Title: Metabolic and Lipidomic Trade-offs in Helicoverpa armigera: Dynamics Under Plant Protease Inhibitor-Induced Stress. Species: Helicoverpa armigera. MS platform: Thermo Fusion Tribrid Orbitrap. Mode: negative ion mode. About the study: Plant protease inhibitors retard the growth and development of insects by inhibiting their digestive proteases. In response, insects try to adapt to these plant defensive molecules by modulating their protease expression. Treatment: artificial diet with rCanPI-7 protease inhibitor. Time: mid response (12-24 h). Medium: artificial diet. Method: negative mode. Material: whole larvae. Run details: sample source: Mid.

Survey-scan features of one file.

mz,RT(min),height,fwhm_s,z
728.6100,12.17,9.2e3,12,-
807.6258,12.20,8.5e4,18,1
678.5311,12.20,7.4e4,16,1
610.5151,12.20,6.5e4,13,1
564.5373,12.20,4.6e4,13,1
611.5157,12.20,2.9e4,14,-
610.5067,12.20,2.2e4,14,1
913.5885,12.20,2.0e4,18,-
619.5283,12.20,1.4e4,21,-
620.5220,12.20,1.3e4,11,-
965.7585,12.20,1.2e4,23,-
820.5503,12.23,8.2e4,14,1
610.5214,12.23,6.3e4,13,1
630.5252,12.23,2.9e4,16,1
695.4945,12.23,2.5e4,14,1
708.5430,12.23,1.8e4,14,-
716.5607,12.23,1.5e4,20,-
610.5906,12.23,1.1e4,11,-
627.5327,12.26,6.6e4,18,1
888.5550,12.26,5.2e4,36,1
642.5255,12.26,3.7e4,18,1
858.7217,12.26,3.4e4,14,1
1161.7371,12.26,2.7e4,25,1
783.5647,12.26,2.7e4,16,-
802.6423,12.26,2.5e4,11,-
704.5516,12.26,2.5e4,16,1
649.5546,12.26,2.4e4,13,1
725.5237,12.26,1.7e4,9,-
875.6124,12.26,1.1e4,16,-
847.6085,12.26,1.1e4,11,-
1034.5561,12.29,7.2e4,25,1
808.5487,12.29,6.0e4,13,1
792.5774,12.29,4.4e4,14,1
851.6210,12.29,3.2e4,13,1
906.5473,12.29,2.8e4,16,1
692.4509,12.29,1.6e4,14,-
635.5638,12.29,1.5e4,27,-
914.5964,12.29,1.0e4,27,-
894.5490,12.32,2.1e4,30,1
910.6251,12.32,2.0e4,14,-
809.5954,12.32,2.0e4,20,1
992.5849,12.32,1.8e4,29,-
1103.5466,12.32,1.7e4,30,-
876.5360,12.32,1.4e4,11,-
1024.5295,12.32,1.3e4,30,-
822.6343,12.35,2.8e4,14,-
954.5684,12.35,2.7e4,16,1
688.5668,12.35,2.5e4,23,-
680.5470,12.35,2.4e4,14,1
882.6241,12.35,1.9e4,20,1
712.6116,12.35,1.0e4,11,-
955.6004,12.38,3.5e4,20,1
1008.5408,12.38,2.2e4,27,1
956.5416,12.38,1.9e4,27,1
826.6441,12.38,1.8e4,12,1
1023.5876,12.38,1.7e4,14,-
678.5690,12.38,1.4e4,20,-
409.3119,12.38,9.7e3,21,-
932.5245,12.41,4.2e4,16,1
810.5645,12.41,4.1e4,14,1
717.5946,12.41,3.9e4,16,1
925.5974,12.41,3.8e4,38,1
1102.5436,12.41,3.5e4,25,-
734.5568,12.41,3.1e4,14,1
632.5405,12.41,3.1e4,18,1
686.5959,12.41,2.3e4,14,-
979.5609,12.41,2.2e4,27,-
1000.7393,12.41,2.1e4,18,1
729.5924,12.41,1.8e4,11,-
1005.5765,12.41,1.8e4,21,-
710.5567,12.41,1.6e4,12,-
930.5076,12.41,1.6e4,23,-
967.6003,12.41,1.5e4,16,-
967.7730,12.41,1.4e4,23,-
1170.5306,12.41,1.3e4,20,-
599.5306,12.41,1.3e4,14,-
834.6315,12.41,1.0e4,9,-
722.5574,12.44,8.4e4,12,1
844.6527,12.44,8.1e4,12,1
608.5639,12.44,6.9e4,14,-
899.6116,12.44,5.1e4,16,1
937.5894,12.44,4.2e4,21,1
656.5409,12.44,3.6e4,13,1
293.2128,12.44,3.4e4,37,-
832.6499,12.44,3.0e4,16,1
1000.5107,12.44,2.2e4,14,-
620.5628,12.44,2.1e4,14,-
790.5456,12.44,1.7e4,14,-
993.5792,12.44,1.5e4,23,-
1022.5559,12.44,1.4e4,14,-
878.5516,12.44,1.3e4,9,-
767.5859,12.44,1.3e4,23,-
737.5946,12.44,1.1e4,12,-
614.5291,12.47,5.8e4,16,1
784.5877,12.47,3.7e4,14,1
395.3899,12.47,3.1e4,11,-
779.5840,12.47,2.8e4,25,-
804.6214,12.47,2.6e4,16,-
626.5290,12.47,2.3e4,16,-
741.5928,12.47,1.5e4,20,-
888.6790,12.47,1.4e4,14,1
692.5467,12.47,1.1e4,12,-
654.6020,12.47,1.0e4,13,-
527.3392,12.50,1.0e4,39,-
912.5974,12.53,6.9e4,20,1
1026.5265,12.53,5.1e4,14,1
866.5522,12.53,3.9e4,14,-
639.5219,12.53,2.6e4,12,-
948.5120,12.53,2.0e4,16,1
934.5392,12.53,2.0e4,14,-
814.5320,12.53,1.8e4,14,-
665.5378,12.56,3.5e4,12,1
563.5057,12.56,3.3e4,23,1
1094.5138,12.56,2.3e4,14,-
655.5092,12.56,2.1e4,16,-
889.6268,12.59,4.4e4,20,1
980.5857,12.59,1.9e4,20,1
649.5561,12.59,1.4e4,20,-
882.5866,12.59,1.3e4,12,-
957.6110,12.59,1.2e4,18,-
1163.7493,12.59,1.1e4,50,-
840.6125,12.59,1.1e4,30,-
295.1830,12.59,8.9e3,18,-
792.6337,12.64,6.5e4,14,1
724.5726,12.64,5.1e4,12,1
846.6675,12.64,4.5e4,16,1
610.5781,12.64,3.9e4,12,-
814.5514,12.64,3.8e4,25,-
610.5623,12.64,2.3e4,21,-
616.5451,12.64,2.1e4,14,-
1190.7707,12.64,1.7e4,29,-
908.5635,12.64,1.6e4,16,-
950.5264,12.64,1.1e4,34,-
670.5560,12.67,6.1e4,14,1
960.5541,12.67,5.3e4,38,1
700.6113,12.67,5.1e4,14,1
748.5727,12.67,4.6e4,12,1
827.5899,12.67,1.5e4,11,-
882.5388,12.67,1.5e4,34,1
650.5738,12.70,7.7e4,16,1
658.5559,12.70,5.1e4,14,-
832.6552,12.70,3.0e4,7,-
976.7379,12.70,2.6e4,18,1
737.5756,12.70,1.6e4,11,-
660.5523,12.70,1.5e4,11,-
702.5820,12.70,1.3e4,16,-
780.5925,12.73,5.0e4,18,1
706.5617,12.73,4.2e4,14,1
1002.7544,12.73,2.5e4,16,1
451.4528,12.73,1.5e4,11,-
916.5684,12.73,1.4e4,12,-
955.7260,12.73,1.4e4,32,1
208.1516,12.73,1.2e4,20,-
832.5719,12.76,3.1e4,14,-
832.6694,12.76,1.5e4,14,-
886.7521,12.76,1.2e4,13,-
744.5928,12.79,4.4e4,14,1
666.6052,12.79,1.4e4,14,-
768.5924,12.82,7.6e4,14,1
527.4477,12.82,6.8e4,14,1
777.6133,12.82,4.0e4,20,-
832.5618,12.82,3.7e4,20,1
958.5565,12.82,3.4e4,20,1
866.5902,12.82,2.3e4,16,1
1026.5445,12.82,2.2e4,18,1
741.6458,12.82,1.9e4,13,-
969.6148,12.82,1.6e4,18,-
822.5811,12.85,8.9e4,14,1
913.6272,12.85,7.0e4,16,1
1104.5579,12.85,6.7e4,38,1
874.5804,12.85,6.2e4,21,1
890.5682,12.85,5.7e4,14,1
793.6010,12.85,5.1e4,20,1
884.6018,12.85,3.5e4,20,-
1172.5453,12.85,3.1e4,47,1
942.5675,12.85,2.4e4,20,1
836.6193,12.85,2.2e4,21,-
981.6146,12.85,2.2e4,18,1
952.5876,12.85,1.3e4,16,-
836.5787,12.85,1.2e4,14,-
809.6019,12.85,1.0e4,16,-
706.6004,12.85,1.0e4,11,-
815.6296,12.88,8.4e4,18,1
630.5610,12.88,7.6e4,16,1
660.5716,12.88,4.1e4,13,1
861.5882,12.88,3.5e4,20,1
1075.5791,12.88,2.6e4,33,1
738.5868,12.88,2.5e4,18,1
817.5779,12.88,2.4e4,14,-
929.5763,12.88,2.0e4,27,1
1143.5666,12.88,1.8e4,33,1
1094.5299,12.88,1.8e4,23,1
883.6167,12.88,1.7e4,20,-
624.5933,12.88,1.4e4,11,-
1007.5917,12.91,5.9e4,22,1
716.5977,12.91,5.5e4,16,1
714.6271,12.91,4.9e4,13,1
770.6083,12.91,4.5e4,16,1
694.6003,12.91,4.2e4,14,1
708.5774,12.91,2.3e4,13,1
